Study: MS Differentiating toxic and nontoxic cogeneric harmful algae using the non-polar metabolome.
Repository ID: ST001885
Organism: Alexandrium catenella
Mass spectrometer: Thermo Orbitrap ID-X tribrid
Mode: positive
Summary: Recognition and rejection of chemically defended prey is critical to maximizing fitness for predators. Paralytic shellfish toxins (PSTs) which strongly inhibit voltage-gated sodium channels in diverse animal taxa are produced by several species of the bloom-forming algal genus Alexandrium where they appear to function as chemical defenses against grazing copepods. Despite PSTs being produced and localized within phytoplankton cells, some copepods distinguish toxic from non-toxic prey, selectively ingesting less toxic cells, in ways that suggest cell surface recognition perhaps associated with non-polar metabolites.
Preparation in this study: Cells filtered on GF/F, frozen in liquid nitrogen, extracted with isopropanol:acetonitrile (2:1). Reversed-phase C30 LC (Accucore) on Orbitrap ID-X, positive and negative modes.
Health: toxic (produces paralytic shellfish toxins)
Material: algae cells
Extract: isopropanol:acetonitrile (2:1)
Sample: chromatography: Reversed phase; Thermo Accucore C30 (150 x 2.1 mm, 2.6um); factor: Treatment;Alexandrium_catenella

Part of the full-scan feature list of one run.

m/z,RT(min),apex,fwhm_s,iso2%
672.409,0.74,2.3e7,4,-
650.396,0.74,2.3e7,4,-
716.435,0.74,1.8e7,4,-
738.448,0.74,1.6e7,4,-
760.461,0.74,1.1e7,4,-
782.475,0.74,7.3e6,4,-
540.330,0.74,7.1e6,4,-
694.422,0.74,2.2e7,4,-
628.383,0.74,2.1e7,4,-
606.370,0.74,1.9e7,4,-
562.343,0.74,1.1e7,4,-
584.356,0.75,1.4e7,4,-
285.145,0.75,8.0e6,4,-
608.385,0.77,1.3e7,4,6
652.411,0.77,1.2e7,4,5
227.057,0.77,8.4e6,2,39
740.464,0.77,7.4e6,4,-
327.201,0.77,6.6e6,2,-
784.490,0.77,6.3e6,4,7
237.085,0.78,4.2e7,4,13
476.307,0.78,2.0e7,4,3
520.333,0.78,1.9e7,4,2
388.254,0.78,1.9e7,3,-
432.280,0.78,1.7e7,4,-
344.228,0.78,1.7e7,3,-
564.359,0.78,1.6e7,4,3
696.438,0.78,9.4e6,4,6
710.453,0.78,8.8e6,3,7
351.066,0.78,6.6e6,3,26
446.296,0.79,6.1e7,3,2
534.348,0.79,3.8e7,3,3
578.375,0.79,2.7e7,3,4
622.401,0.79,1.9e7,3,6
666.427,0.79,1.1e7,3,8
341.217,0.79,7.2e6,3,-
402.270,0.80,9.6e7,3,1
358.244,0.80,8.1e7,3,1
490.322,0.80,5.0e7,3,2
679.512,0.80,3.2e7,3,7
314.217,0.80,1.5e7,3,-
453.343,0.80,1.1e7,3,-
757.474,0.95,6.3e6,4,-
713.448,0.96,7.2e6,4,-
735.461,0.96,6.6e6,4,-
691.435,0.96,6.3e6,4,-
669.422,0.96,5.9e6,4,-
477.380,1.08,9.8e6,3,5
463.364,1.08,8.1e6,3,4
288.290,1.13,3.3e7,4,1
460.269,1.14,5.4e7,4,3
415.212,1.14,1.3e7,4,3
432.238,1.14,6.3e6,4,2
690.370,1.23,1.2e7,3,6
692.385,1.32,1.5e7,3,9
583.393,1.37,7.7e6,4,-
605.406,1.37,7.5e6,4,-
561.379,1.38,8.3e6,4,-
539.366,1.39,6.4e6,3,-
517.353,1.40,6.1e6,3,-
528.317,1.43,3.0e7,3,4
533.272,1.43,8.3e6,3,5
556.348,1.43,5.9e6,3,6
462.343,1.44,6.2e7,3,3
316.321,1.52,9.8e6,3,2
851.545,1.53,8.6e6,6,-
873.558,1.53,5.7e6,6,-
829.532,1.54,1.0e7,6,-
807.519,1.55,1.3e7,7,-
462.343,1.57,3.2e8,3,3
763.493,1.57,2.0e7,7,-
785.506,1.57,1.8e7,7,-
719.466,1.58,2.0e7,6,-
741.480,1.59,2.0e7,7,-
697.453,1.60,1.7e7,7,-
675.440,1.60,1.4e7,6,-
653.427,1.60,9.5e6,6,-
631.414,1.60,7.3e6,6,-
583.393,1.60,7.1e6,3,-
561.380,1.61,1.2e7,3,-
1104.725,1.61,7.5e6,3,17
539.366,1.62,1.8e7,3,-
1060.699,1.62,1.2e7,3,18
1016.673,1.63,2.5e7,3,17
517.353,1.63,2.3e7,3,-
562.374,1.63,2.2e7,3,7
928.620,1.64,7.3e7,3,16
972.646,1.64,4.5e7,3,16
473.327,1.64,3.2e7,3,-
495.340,1.64,2.9e7,3,-
884.594,1.65,1.2e8,3,15
451.314,1.65,2.2e7,3,-
840.568,1.66,1.5e8,3,13
399.251,1.66,2.3e7,3,-
796.542,1.66,2.1e8,3,11
801.497,1.66,5.5e6,3,13
752.516,1.67,2.2e8,3,11
476.358,1.67,1.3e7,4,3
757.471,1.67,6.1e6,3,-
708.489,1.68,2.3e8,3,10
713.445,1.68,7.1e6,3,-
279.159,1.68,6.2e6,4,-
664.463,1.69,2.3e8,4,9
669.418,1.69,6.0e6,3,-
620.437,1.70,2.7e8,4,7
625.392,1.70,6.8e6,4,-
576.411,1.71,2.4e8,4,5
532.384,1.72,2.3e8,3,4
562.374,1.72,1.5e8,3,6
604.442,1.72,6.0e6,4,-
488.358,1.73,1.6e8,3,4
516.390,1.73,1.6e7,4,5
560.416,1.73,1.3e7,3,6
528.411,1.73,8.5e6,3,-
556.348,1.73,5.9e6,3,-
444.332,1.74,8.1e7,3,3
472.363,1.74,2.1e7,4,4
484.385,1.74,1.0e7,3,-
493.314,1.74,5.8e6,4,-
400.306,1.75,2.7e7,3,-
440.358,1.75,1.5e7,3,-
428.337,1.75,1.4e7,3,-
383.279,1.75,6.0e6,3,-
356.280,1.75,5.7e6,3,-
396.332,1.76,1.5e7,3,-
325.358,1.76,8.6e6,3,-
352.306,1.76,7.5e6,3,-
335.279,1.77,8.3e6,3,-
962.626,1.77,6.4e6,3,14
576.390,1.77,3.6e7,3,6
918.600,1.77,8.6e6,3,15
380.337,1.77,7.1e6,3,-
874.574,1.78,9.1e6,3,13
830.547,1.79,7.2e6,3,13
878.605,1.80,6.5e6,3,14
786.521,1.80,6.4e6,3,9
834.579,1.81,7.6e6,3,11
612.411,1.82,1.7e7,3,6
790.552,1.82,8.8e6,3,11
746.526,1.83,6.5e6,3,9
284.331,1.86,7.5e7,3,2
570.421,1.87,5.7e6,3,4
490.374,1.90,8.3e7,3,4
678.479,1.90,5.7e6,3,8
634.453,1.91,6.4e6,3,8
755.495,1.92,6.4e6,5,-
590.426,1.92,6.1e6,4,4
777.508,1.92,5.9e6,6,-
584.437,2.00,8.0e6,3,4
490.374,2.01,6.0e8,3,5
512.356,2.01,1.0e7,3,2
553.331,2.03,2.2e7,3,8
631.363,2.03,1.1e7,3,10
540.411,2.03,1.0e7,3,4
574.395,2.03,5.6e6,7,5
504.390,2.04,1.1e8,3,4
648.390,2.04,6.1e6,5,-
496.384,2.05,1.1e7,3,-
360.362,2.05,6.5e6,3,-
452.358,2.07,7.9e6,3,-
556.442,2.09,6.2e6,3,4
512.416,2.11,7.2e6,3,4
468.389,2.11,7.4e6,3,4
424.363,2.13,6.8e6,3,-
640.442,2.14,3.0e7,3,9
676.421,2.16,1.7e7,3,10
553.331,2.16,1.4e7,3,7
648.390,2.16,1.4e7,3,10
613.352,2.16,8.8e6,3,9
654.458,2.16,8.0e6,3,8
654.332,2.18,1.2e7,3,8
682.363,2.18,1.0e7,3,9
530.405,2.20,8.1e6,3,-
656.452,2.20,5.9e6,3,6
516.390,2.21,4.7e7,3,4
584.416,2.21,7.1e6,3,7
642.437,2.23,1.5e7,3,8
526.431,2.23,6.7e6,3,-
482.405,2.25,6.0e6,3,-
884.588,2.26,1.2e7,3,12
438.379,2.26,6.2e6,3,-
554.176,2.26,5.6e6,3,21
870.573,2.27,1.1e7,3,15
532.421,2.29,6.1e6,3,4
518.405,2.32,2.8e7,3,4
846.573,2.34,8.8e6,9,-
628.500,2.34,6.0e6,3,-
584.473,2.34,6.6e6,3,-
405.213,2.34,5.9e6,20,-
313.321,2.35,1.5e7,3,-
540.447,2.36,7.6e6,3,-
901.580,2.37,5.9e7,4,17
924.656,2.37,4.2e7,3,18
381.420,2.37,1.1e7,3,-
896.625,2.38,1.1e8,3,17
912.620,2.38,1.4e7,3,20
496.421,2.38,7.8e6,3,-
966.703,2.38,6.4e6,3,18
848.588,2.40,6.0e6,4,27
898.604,2.41,4.2e7,3,16
691.529,2.41,2.1e7,3,11
832.594,2.41,1.4e7,3,13
709.540,2.41,1.4e7,3,8
686.574,2.41,9.4e6,3,9
704.585,2.41,8.4e6,3,9
854.576,2.41,6.1e6,4,-
880.630,2.43,1.7e7,3,21
885.585,2.43,1.5e7,3,17
832.563,2.43,6.2e6,4,-
902.614,2.45,7.7e6,9,20
918.609,2.45,7.4e6,7,-
788.537,2.45,7.1e6,4,-
810.550,2.45,6.9e6,4,-
932.602,2.45,1.9e7,3,25
802.583,2.45,1.7e7,7,17
937.557,2.45,1.5e7,3,25
818.578,2.45,1.5e7,7,12
960.633,2.45,7.2e6,3,20
882.586,2.46,1.2e7,3,26
800.567,2.46,8.9e6,4,-
766.524,2.46,6.7e6,4,-
778.526,2.47,8.7e6,3,11
902.395,2.49,6.4e6,3,17
904.594,2.49,5.6e6,9,-
804.562,2.50,9.6e6,8,14
788.567,2.51,1.9e7,8,14
888.599,2.51,8.0e6,10,-
846.609,2.51,8.0e6,6,14
786.552,2.52,1.1e7,6,-
510.436,2.52,7.0e6,3,-
764.510,2.55,9.5e6,4,-
466.410,2.55,5.5e6,3,-
951.508,2.59,1.9e7,4,-
832.594,2.59,1.1e7,4,-
838.604,2.59,8.0e6,3,16
946.553,2.60,1.8e8,3,19
409.452,2.60,5.8e6,4,6
341.353,2.64,1.5e8,3,2
681.698,2.64,3.9e7,3,10
428.457,2.64,1.6e7,3,5
442.473,2.64,7.6e6,3,-
731.630,2.64,7.0e6,3,10
948.568,2.67,3.0e8,4,19
953.523,2.67,2.4e7,4,18
1879.102,2.67,7.7e6,3,70
788.567,2.68,2.0e7,4,15
778.477,2.68,2.1e7,4,12
846.609,2.68,1.3e7,8,15
830.614,2.69,2.0e7,6,16
828.599,2.70,1.3e7,3,-
840.620,2.70,1.1e7,3,13
832.573,2.72,3.4e7,3,17
391.284,2.72,1.0e7,9,4
866.635,2.73,6.7e6,3,17
371.316,2.74,1.2e7,10,-
747.592,2.74,1.1e7,2,10
864.656,2.74,6.2e6,4,11
742.637,2.74,5.8e6,3,14
765.603,2.74,5.6e6,2,12
638.337,2.75,7.8e6,3,8
832.593,2.77,2.3e7,6,17
784.500,2.79,6.4e8,3,15
789.454,2.79,4.1e7,5,13
974.584,2.79,3.9e7,4,-
1550.966,2.79,2.5e7,3,55
814.583,2.79,2.5e7,7,-
605.420,2.79,7.0e6,3,11
816.599,2.79,4.9e7,7,15
754.477,2.79,1.7e7,3,9
812.531,2.79,1.6e7,4,-
852.620,2.80,2.3e7,3,14
834.588,2.81,6.8e6,3,15
815.586,2.83,1.2e7,7,-
818.556,2.86,8.7e7,3,17
700.536,2.86,8.4e6,4,10
784.573,2.86,6.1e6,3,-
976.599,2.87,3.0e8,4,21
786.515,2.87,1.8e8,3,15
592.461,2.87,3.9e7,4,5
718.526,2.87,1.8e7,4,13
814.547,2.87,9.4e6,4,14
866.672,2.87,6.6e6,5,-
791.471,2.90,1.1e7,6,13
688.536,2.90,6.8e6,4,13
981.554,2.91,9.5e6,6,22
860.603,2.92,2.4e7,3,19
854.635,2.93,1.5e7,3,13
820.572,2.93,1.4e7,3,15
780.493,2.93,9.6e6,4,8
369.384,2.96,6.3e7,6,3
456.489,2.96,1.6e7,4,4
737.761,2.96,1.5e7,3,13
470.504,2.96,8.6e6,4,4
716.567,2.97,1.3e8,3,10
760.572,2.98,1.7e7,3,15
836.604,2.99,6.9e6,4,17
812.531,3.01,2.1e8,3,15
817.486,3.01,2.3e7,3,14
770.557,3.01,1.4e7,3,12
816.598,3.02,2.2e7,4,13
840.562,3.02,1.6e7,3,13
574.468,3.02,6.4e6,3,8
956.555,3.02,2.4e7,4,18
974.648,3.02,5.7e6,3,31
886.619,3.05,8.4e8,4,20
756.493,3.05,2.9e7,4,10
802.583,3.06,3.1e7,4,14
606.476,3.06,6.1e6,6,-
846.588,3.07,3.3e7,4,17
702.552,3.11,1.5e8,4,10
724.534,3.11,6.8e6,4,-
786.588,3.13,1.8e9,4,15
814.546,3.13,1.5e8,3,15
819.502,3.13,2.0e7,4,16
746.557,3.13,1.8e7,4,11
822.588,3.15,9.9e6,4,14
832.524,3.16,1.0e7,3,10
622.447,3.17,5.2e7,4,9
782.509,3.17,2.0e7,4,9
686.557,3.17,1.7e7,4,10
722.557,3.18,8.7e6,4,11
650.478,3.18,6.6e6,4,11
790.547,3.21,9.7e6,4,18
872.604,3.24,1.1e9,3,19
894.585,3.24,8.5e6,3,17
904.599,3.24,7.6e6,3,17
1744.200,3.24,7.2e6,2,81
620.492,3.25,8.5e6,4,7
788.604,3.25,8.3e6,3,11
1644.169,3.27,7.9e6,3,70
600.483,3.27,6.7e6,5,-
772.573,3.30,2.0e9,5,15
1544.137,3.30,4.4e7,3,59
368.389,3.31,7.8e6,4,-
672.541,3.32,1.5e7,4,10
616.515,3.32,7.0e6,5,-
844.630,3.32,6.9e6,4,-
624.462,3.33,8.2e6,4,10
794.554,3.34,1.0e7,6,15
878.569,3.35,9.6e6,3,19
800.603,3.35,8.3e6,3,16
744.599,3.40,1.4e8,4,12
788.604,3.40,1.8e7,4,13
806.541,3.40,1.3e7,4,12
534.473,3.40,1.2e7,3,4
397.415,3.41,1.7e8,4,3
793.823,3.41,8.2e7,4,15
484.520,3.41,5.1e7,4,5
498.536,3.41,3.3e7,4,5
854.584,3.41,6.5e6,4,13
770.614,3.44,1.2e7,4,10
774.588,3.47,1.4e7,4,15
764.604,3.48,6.2e6,4,14
922.677,3.49,7.6e6,5,21
650.478,3.50,1.0e7,4,9
427.378,3.50,7.3e6,4,5
784.524,3.51,1.2e8,4,11
884.555,3.51,2.8e7,4,14
766.547,3.52,5.7e6,4,11
602.499,3.53,8.1e7,3,7
830.614,3.53,2.9e7,3,14
786.588,3.54,1.7e7,3,14
1094.683,3.58,1.8e7,4,23
814.620,3.58,2.0e9,5,16
730.583,3.59,1.5e8,4,10
900.560,3.61,2.0e7,4,17
774.588,3.62,1.9e7,4,14
752.567,3.63,1.9e7,4,12
840.635,3.63,1.8e7,4,13
742.547,3.63,7.7e6,4,12
531.408,3.64,5.7e6,5,9
756.599,3.65,1.3e7,4,12
714.588,3.66,2.7e7,4,11
750.588,3.69,8.9e6,5,14
676.494,3.71,1.5e7,4,11
816.634,3.77,1.4e7,3,15
653.510,3.79,5.6e6,5,10
932.631,3.80,2.3e7,4,17
800.604,3.83,2.2e9,6,16
1600.200,3.84,6.0e7,4,56
700.572,3.87,2.3e7,5,9
396.420,3.88,7.0e6,4,-
826.619,3.90,2.4e7,4,18
822.585,3.90,1.0e7,8,14
762.528,3.92,8.1e6,4,7
772.630,3.93,1.6e7,4,11
834.573,3.96,2.1e7,4,15
982.646,3.96,5.5e6,4,20
849.886,4.01,4.2e7,4,18
526.567,4.01,2.8e7,4,7
794.578,4.01,5.9e6,4,11
425.447,4.02,1.1e8,4,4
512.551,4.02,4.2e7,4,6
802.619,4.03,1.3e7,5,17
812.555,4.10,2.3e7,5,13
704.525,4.14,1.1e7,4,12
795.573,4.17,1.3e7,4,14
842.650,4.20,1.1e8,5,17
758.614,4.22,1.2e7,5,12
742.619,4.26,2.8e7,4,12
770.578,4.28,7.2e6,4,11
